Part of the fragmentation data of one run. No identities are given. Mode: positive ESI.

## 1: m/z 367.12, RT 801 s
**High (>20%)** 177.023, 247.085, 349.280
**Mid (5-20%)** 134.949, 195.076, 200.999, 219.170, 226.809, 259.260, 265.176, 269.192, 270.879, 282.800, 287.050, 288.068, 321.180, 321.968, 331.124, 335.229, 341.670, 351.133, 358.403

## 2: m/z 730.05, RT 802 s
**High (>20%)** 649.223, 654.367, 658.583, 665.240, 666.231, 697.442, 698.329, 711.502, 712.866
**Mid (5-20%)** 319.302, 378.176, 411.318, 458.288, 559.380, 588.280, 615.388, 617.299, 632.232, 679.177, 686.424, 701.402, 714.765

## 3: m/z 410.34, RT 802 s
**High (>20%)** 360.325, 378.225, 392.209
**Low (<5%)** 359.421, 374.183, 376.237, 390.354

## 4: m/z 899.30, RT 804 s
**High (>20%)** 288.023, 304.973, 658.193, 659.163, 866.403, 867.436
**Mid (5-20%)** 285.980, 303.008, 304.253, 473.998, 657.085, 817.370, 818.422
**Low (<5%)** 287.118, 471.982, 473.048, 577.220, 785.415, 819.430, 865.696

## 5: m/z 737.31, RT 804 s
**High (>20%)** 671.688, 672.459, 673.437

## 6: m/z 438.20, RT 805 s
**High (>20%)** 372.292, 388.151, 406.108, 420.260
**Mid (5-20%)** 193.207, 208.199, 211.175, 222.182, 224.127, 310.165, 338.087, 356.064, 370.058, 374.220, 380.399, 382.088, 394.097, 402.330, 404.075, 408.087, 411.410, 419.054

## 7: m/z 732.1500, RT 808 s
**High (>20%)** 667.253, 668.431, 700.226, 714.180
**Mid (5-20%)** 712.882, 713.483
**Low (<5%)** 423.046, 649.261, 650.281, 687.108, 696.245, 701.009

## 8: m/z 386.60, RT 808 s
**High (>20%)** 170.147, 188.019, 205.022, 354.404, 370.301, 371.022, 377.394
**Mid (5-20%)** 114.050, 124.063, 138.083, 156.096, 189.076, 199.163, 205.963, 227.057, 241.052, 284.335, 351.208
**Low (<5%)** 171.150, 206.977, 273.344, 369.286

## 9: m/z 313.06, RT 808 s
**High (>20%)** 90.985, 149.039, 238.189, 267.010, 271.197, 281.318, 295.268
**Mid (5-20%)** 120.042, 193.244, 211.195, 215.240, 216.945, 253.160, 258.902, 265.721, 270.296, 277.245, 283.964, 284.900, 288.875, 304.073, 305.082

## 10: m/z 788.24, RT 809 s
**High (>20%)** 713.475, 714.185, 723.270, 724.358
**Mid (5-20%)** 424.151, 649.449, 650.185, 715.268, 755.376, 756.321
**Low (<5%)** 362.084, 423.144, 547.066, 622.328, 651.341, 769.332

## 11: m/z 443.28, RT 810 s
**High (>20%)** 170.022, 188.131, 288.046, 308.959, 338.841, 358.280, 361.233, 386.858, 393.395, 405.298, 407.305, 411.329, 425.251, 426.724, 427.344, 433.918
**Mid (5-20%)** 233.213, 305.214, 384.663, 385.458, 394.206, 415.253

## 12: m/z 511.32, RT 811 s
**High (>20%)** 341.224, 376.081, 421.276, 429.117, 493.072
**Mid (5-20%)** 268.223, 281.254, 314.892, 323.240, 342.197, 344.167, 345.226, 363.275, 369.421, 391.325, 393.307, 395.284, 439.271, 467.162, 473.209, 475.265, 478.477

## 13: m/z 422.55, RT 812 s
**High (>20%)** 262.054, 372.336, 390.205, 404.207
**Mid (5-20%)** 164.901, 234.225, 259.090, 340.201, 341.318, 358.274, 391.258, 406.463
**Low (<5%)** 137.090, 170.024, 175.117, 207.118, 261.139, 277.111, 291.113, 309.261, 371.716, 386.239

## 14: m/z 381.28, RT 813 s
**High (>20%)** 173.097, 195.078, 283.251, 363.188
**Mid (5-20%)** 157.090, 159.092, 177.100, 201.024, 207.124, 221.199, 235.146, 263.243, 264.958, 307.190, 345.313, 348.973, 355.367, 356.845, 365.023, 372.360
**Low (<5%)** 325.169, 349.844

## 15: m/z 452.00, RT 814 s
**High (>20%)** 170.068, 401.369, 419.339, 435.333, 442.286
**Mid (5-20%)** 171.103, 188.069, 189.206, 190.070, 241.121, 287.981, 288.977, 290.025, 304.912, 306.030, 307.049, 366.437, 367.298, 385.142, 385.803, 402.482, 410.353

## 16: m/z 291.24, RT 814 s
**High (>20%)** 197.144, 207.175, 273.213
**Mid (5-20%)** 135.041, 151.109, 176.896, 179.175, 189.085, 217.159, 233.219, 255.202, 274.294
**Low (<5%)** 95.029, 111.121, 147.088, 163.170, 171.158, 181.197, 227.172, 235.140, 249.269, 259.240

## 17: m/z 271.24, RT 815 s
**High (>20%)** 173.209, 187.045, 211.154, 225.144, 235.193, 239.145, 243.092, 253.105
**Mid (5-20%)** 159.176, 163.174, 169.001, 183.120, 193.106, 197.111, 201.119, 214.138, 227.081, 229.115, 243.962, 254.100, 256.135, 260.949

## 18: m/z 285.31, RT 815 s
**High (>20%)** 188.177, 252.883, 257.257, 267.163, 270.699
**Mid (5-20%)** 112.061, 172.890, 175.104, 187.139, 205.895, 211.186, 213.894, 223.043, 229.024, 234.888, 241.044, 243.283, 244.128, 249.121, 250.182, 268.312, 269.726

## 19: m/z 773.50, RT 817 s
**High (>20%)** 547.246, 709.319, 740.478, 741.531
**Mid (5-20%)** 361.157, 374.715, 546.317, 560.197, 561.240, 707.293, 755.443
**Low (<5%)** 360.110, 362.265, 374.042, 376.267, 532.223, 533.179, 545.322, 559.186, 608.280, 714.184, 739.527

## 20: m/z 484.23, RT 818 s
**High (>20%)** 239.170, 257.149, 327.237, 355.198, 452.105
**Mid (5-20%)** 207.202, 224.914, 242.156, 357.012, 366.658, 367.296, 465.701
**Low (<5%)** 199.996, 228.276, 243.227, 302.202, 325.179, 362.414, 370.419, 440.102, 448.503, 466.569

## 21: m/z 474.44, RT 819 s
**High (>20%)** 247.135, 347.234, 360.230
**Mid (5-20%)** 150.038, 154.047, 242.955, 248.125, 250.006, 348.206, 361.319, 370.216, 456.251
**Low (<5%)** 257.121, 388.410, 457.263

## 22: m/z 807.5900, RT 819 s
**High (>20%)** 547.426, 676.462, 677.442, 690.455, 735.506, 736.558, 749.405, 750.458
**Mid (5-20%)** 535.317, 548.609, 549.391, 567.396, 581.309, 685.610, 691.459, 692.411, 694.504, 701.494, 722.529, 734.752, 775.502, 776.620

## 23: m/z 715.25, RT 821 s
**High (>20%)** 650.166
**Mid (5-20%)** 423.099, 424.095, 649.471
**Low (<5%)** 506.329, 507.215

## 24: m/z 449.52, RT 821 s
**High (>20%)** 170.149, 187.936, 286.018, 303.031, 364.734, 400.215, 417.171, 433.321, 440.165
**Mid (5-20%)** 240.757, 298.278, 329.239, 356.417, 368.243, 372.242, 384.421, 400.961, 409.264, 413.173, 414.158, 418.105, 431.096

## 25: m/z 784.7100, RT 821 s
**High (>20%)** 545.258, 559.193, 753.405
**Mid (5-20%)** 374.162, 767.472
**Low (<5%)** 527.220

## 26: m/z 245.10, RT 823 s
**High (>20%)** 195.074, 212.945, 227.054
**Low (<5%)** 112.974, 177.081, 204.872, 205.807

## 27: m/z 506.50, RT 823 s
**High (>20%)** 474.314, 475.347
**Mid (5-20%)** 379.231

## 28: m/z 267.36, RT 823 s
**High (>20%)** 104.877, 197.970, 208.215, 235.161, 239.220, 249.100, 251.187
**Mid (5-20%)** 80.985, 118.965, 137.067, 141.179, 165.074, 176.797, 202.998, 212.229, 223.053, 224.149, 226.134, 233.216, 236.290, 250.022, 258.893

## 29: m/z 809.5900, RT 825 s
**High (>20%)** 548.475, 550.471, 677.447, 678.414, 691.489, 692.434, 735.425, 736.446, 737.496, 750.481, 751.476, 752.562
**Mid (5-20%)** 547.438, 549.480, 676.701, 690.635, 702.515, 723.678, 738.536, 749.368, 776.528, 777.538

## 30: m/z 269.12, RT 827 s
**High (>20%)** 115.005, 164.994, 178.063, 183.122, 185.224, 196.145, 209.248, 213.122, 223.109, 228.055, 241.202, 241.812, 251.097, 255.124, 260.849
**Mid (5-20%)** 97.075, 167.104, 204.152, 237.291, 244.048, 254.273, 259.913

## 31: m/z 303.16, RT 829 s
**High (>20%)** 267.104, 285.014
**Mid (5-20%)** 127.122, 147.130, 173.091, 176.955, 191.053, 213.232, 215.082, 243.154, 245.234, 248.274, 257.037, 287.326, 294.139
**Low (<5%)** 139.064, 171.025, 187.066, 207.066, 225.177, 240.171, 285.959

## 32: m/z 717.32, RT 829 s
**High (>20%)** 649.537, 650.230, 651.109, 652.145, 653.275
**Mid (5-20%)** 423.314, 424.167, 425.207, 685.153, 685.838
**Low (<5%)** 261.985, 262.921, 426.142, 506.307, 507.363, 508.174, 508.915, 525.184, 550.229, 684.147, 698.050, 699.270

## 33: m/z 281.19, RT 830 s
**High (>20%)** 193.128, 221.249, 249.109, 263.012
**Mid (5-20%)** 163.194, 164.907, 182.081, 185.033, 189.051, 196.916, 203.122, 217.204, 222.098, 223.046, 225.160, 230.936, 239.195, 240.233, 245.285, 253.128, 266.235, 267.207

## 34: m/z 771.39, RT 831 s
**High (>20%)** 545.229, 707.235, 739.470
**Mid (5-20%)** 360.176, 559.228, 753.493
**Low (<5%)** 530.133, 644.378, 705.606, 738.151

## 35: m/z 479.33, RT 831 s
**High (>20%)** 281.128, 319.222, 361.251, 407.268, 461.282
**Mid (5-20%)** 333.252, 363.376, 367.352, 389.368, 443.248, 446.855
**Low (<5%)** 247.173, 277.081, 309.195, 315.109, 319.975, 381.236, 397.223, 399.074, 423.240, 449.888, 451.276

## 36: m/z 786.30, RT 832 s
**High (>20%)** 545.169, 559.209, 753.445, 754.449
**Mid (5-20%)** 374.032, 560.333, 713.059
**Low (<5%)** 356.167, 375.186, 546.257, 649.154, 658.352

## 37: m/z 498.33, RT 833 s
**High (>20%)** 341.222, 369.179
**Mid (5-20%)** 160.044, 339.185, 376.084
**Low (<5%)** 255.937, 344.208, 367.066, 466.231

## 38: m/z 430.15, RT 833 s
**High (>20%)** 412.294
**Mid (5-20%)** 392.253, 394.039, 398.066
**Low (<5%)** 195.016, 342.402, 350.345, 370.441, 374.394, 380.318, 413.729

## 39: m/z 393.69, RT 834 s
**High (>20%)** 170.037, 187.970, 205.003, 361.423, 377.418
**Mid (5-20%)** 114.003, 138.057, 226.972, 240.986, 378.328, 384.405
**Low (<5%)** 124.107, 156.057, 171.113, 186.130, 189.115, 199.014, 206.036, 368.258, 374.157

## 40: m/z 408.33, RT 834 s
**High (>20%)** 340.252, 358.192, 376.226, 390.151
**Mid (5-20%)** 236.080, 268.183, 322.200, 372.228
**Low (<5%)** 168.039, 208.139, 278.219

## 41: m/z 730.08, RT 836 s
**High (>20%)** 713.129
**Mid (5-20%)** 423.089, 649.303, 697.402, 711.447, 712.379
**Low (<5%)** 488.247, 551.181, 569.209, 586.188, 640.541, 686.496, 694.464, 698.259

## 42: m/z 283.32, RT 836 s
**High (>20%)** 223.266, 250.972, 265.072, 266.223
**Mid (5-20%)** 115.013, 145.163, 173.008, 185.223, 203.083, 209.180, 211.093, 226.937, 232.765, 247.114, 255.064, 268.244
**Low (<5%)** 167.011, 183.096, 201.216, 225.280, 256.235, 267.136

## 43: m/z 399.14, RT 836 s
**High (>20%)** 188.162, 205.845, 252.118, 339.172, 354.336, 363.264, 367.105, 380.945, 383.415, 391.989
**Mid (5-20%)** 131.981, 165.050, 287.020, 289.230, 344.338, 356.211, 362.074, 366.234, 368.328, 371.290, 374.959, 380.256

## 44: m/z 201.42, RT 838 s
**High (>20%)** 141.146, 145.052, 154.933, 156.905, 159.047, 173.158, 183.157, 198.191
**Mid (5-20%)** 71.056, 80.951, 99.129, 109.143, 123.109, 131.077, 142.815, 148.951, 164.982, 174.092, 177.932, 184.078, 187.150, 190.893

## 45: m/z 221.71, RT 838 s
**High (>20%)** 152.106, 154.045, 194.224, 203.042
**Mid (5-20%)** 105.051, 110.915, 137.034, 146.968, 148.102, 151.084, 153.138, 165.147, 178.182, 179.129, 181.068, 185.085, 193.204, 204.033
**Low (<5%)** 81.073, 141.075, 186.211

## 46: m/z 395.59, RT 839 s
**High (>20%)** 190.005, 191.052, 362.678, 378.704, 379.418
**Mid (5-20%)** 114.041, 155.987, 170.067, 171.116, 188.065, 189.004, 192.024, 204.964, 206.070, 207.045, 208.097, 227.069, 241.061, 361.948, 363.312, 385.864
**Low (<5%)** 291.721

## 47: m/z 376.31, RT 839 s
**High (>20%)** 344.213, 358.137
**Mid (5-20%)** 344.890, 360.280
**Low (<5%)** 114.149, 153.947, 241.090

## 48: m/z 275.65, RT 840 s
**High (>20%)** 187.080, 201.231, 205.240, 215.213, 239.266, 257.203, 258.074
**Mid (5-20%)** 90.871, 131.147, 136.898, 146.958, 154.011, 157.144, 159.001, 161.116, 169.080, 173.132, 213.176, 220.254, 229.166, 243.189, 261.262

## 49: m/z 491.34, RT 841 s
**High (>20%)** 257.198, 373.161, 391.167
**Mid (5-20%)** 357.274, 375.284, 473.158
**Low (<5%)** 156.958, 321.092, 331.355, 355.330, 409.016, 411.154, 459.209

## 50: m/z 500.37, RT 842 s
**High (>20%)** 369.390, 370.196, 371.183
**Mid (5-20%)** 159.996, 161.099, 339.307, 340.216, 341.180, 342.173, 343.204, 368.427, 468.273
**Low (<5%)** 256.090, 257.197, 367.146, 467.143, 482.338

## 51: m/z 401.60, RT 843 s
**High (>20%)** 170.083, 188.043, 368.775, 384.915
**Mid (5-20%)** 138.006, 171.072, 189.017, 205.013, 206.016, 241.039, 391.885
**Low (<5%)** 114.066, 190.110, 206.975, 212.969, 213.932, 242.014

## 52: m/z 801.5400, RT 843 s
**High (>20%)** 559.408, 560.286, 768.461, 769.451
**Mid (5-20%)** 374.068, 375.069, 561.215, 767.784

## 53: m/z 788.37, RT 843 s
**High (>20%)** 547.196, 561.300, 755.451, 756.458
**Mid (5-20%)** 376.172, 560.662, 562.225
**Low (<5%)** 362.245, 375.297, 546.215, 548.203, 559.357

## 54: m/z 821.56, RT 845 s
**High (>20%)** 690.428, 691.490, 749.516, 750.472
**Mid (5-20%)** 549.380, 550.471, 561.509, 581.416, 699.474, 706.479, 708.448, 715.511, 736.589, 748.727, 764.461, 789.527
**Low (<5%)** 480.287, 562.644, 709.513, 716.567, 776.456, 790.635

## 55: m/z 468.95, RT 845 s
**High (>20%)** 255.163, 344.992, 349.377, 352.832, 357.305, 378.952, 385.862, 387.302, 396.424, 408.665, 411.168, 414.285, 432.292, 433.256, 436.365, 437.420, 450.148, 451.324, 452.069, 460.069
**Mid (5-20%)** 367.982, 419.360

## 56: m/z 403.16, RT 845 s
**High (>20%)** 370.822, 385.246, 386.768
**Mid (5-20%)** 170.023, 171.115, 172.217, 188.075, 190.101, 190.924, 191.839, 206.964, 207.954, 230.167, 239.029, 242.003, 340.351, 345.712, 365.342, 369.973, 386.133, 387.894, 393.672

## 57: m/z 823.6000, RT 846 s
**High (>20%)** 691.521, 692.530, 749.651, 750.522, 751.495
**Mid (5-20%)** 549.400, 550.418, 551.408, 561.523, 562.523, 582.399, 690.653, 700.504, 707.518, 709.458, 716.531, 752.579, 765.438, 790.528, 791.517
**Low (<5%)** 693.495, 708.498

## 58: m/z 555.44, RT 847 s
**High (>20%)** 421.249, 495.181, 496.263
**Mid (5-20%)** 188.020, 205.094, 422.218, 436.705, 473.039, 497.120, 523.232, 537.243, 538.248
**Low (<5%)** 267.298, 464.403, 465.253, 475.053, 505.302, 518.708, 524.235, 527.215, 535.453, 546.521

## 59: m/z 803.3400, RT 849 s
**High (>20%)** 561.228, 562.203, 770.452, 771.449
**Mid (5-20%)** 376.025, 560.365, 563.354, 769.684
**Low (<5%)** 375.012, 377.122, 559.229, 768.445

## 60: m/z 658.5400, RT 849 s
**High (>20%)** 555.217, 626.221
**Mid (5-20%)** 204.943, 459.334, 494.238, 496.282, 549.279, 556.408, 627.211, 640.305, 641.374
**Low (<5%)** 188.172, 310.206, 343.024, 449.295, 460.327, 489.891, 491.162, 492.230, 541.215, 558.564, 615.486

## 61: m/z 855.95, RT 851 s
**High (>20%)** 417.125, 442.075, 503.553, 505.588, 541.121, 542.271, 585.570, 591.179, 593.638, 616.420, 686.749, 687.837, 820.711, 823.515, 824.353, 827.385, 837.096, 838.088
**Mid (5-20%)** 567.366, 617.336, 767.833, 812.230

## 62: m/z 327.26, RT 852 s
**High (>20%)** 138.125, 179.060, 188.086, 251.223, 271.116, 285.171, 309.097, 310.345
**Mid (5-20%)** 122.831, 131.171, 165.985, 186.845, 189.067, 205.075, 210.817, 225.227, 233.210, 241.300, 241.996, 248.184, 275.000

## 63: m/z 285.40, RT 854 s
**High (>20%)** 225.096, 226.265, 229.254, 243.255, 244.307, 253.025, 256.246, 266.212, 267.282, 268.163
**Mid (5-20%)** 91.035, 102.086, 110.997, 171.080, 172.210, 189.211, 197.185, 200.010, 239.180, 240.129, 241.075, 245.061

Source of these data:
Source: Hyalidium penicilliforme
Acquired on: LTQ Advantage Max spectrometer
Study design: Cyanobacterial strains identified as Hyalidium penicilliforme were profiled by mass spectrometry, apparently for molecular networking.
Method: LTQ Advantage Max
Dataset: Cyanobacteria, Hyalidium penicilliforme
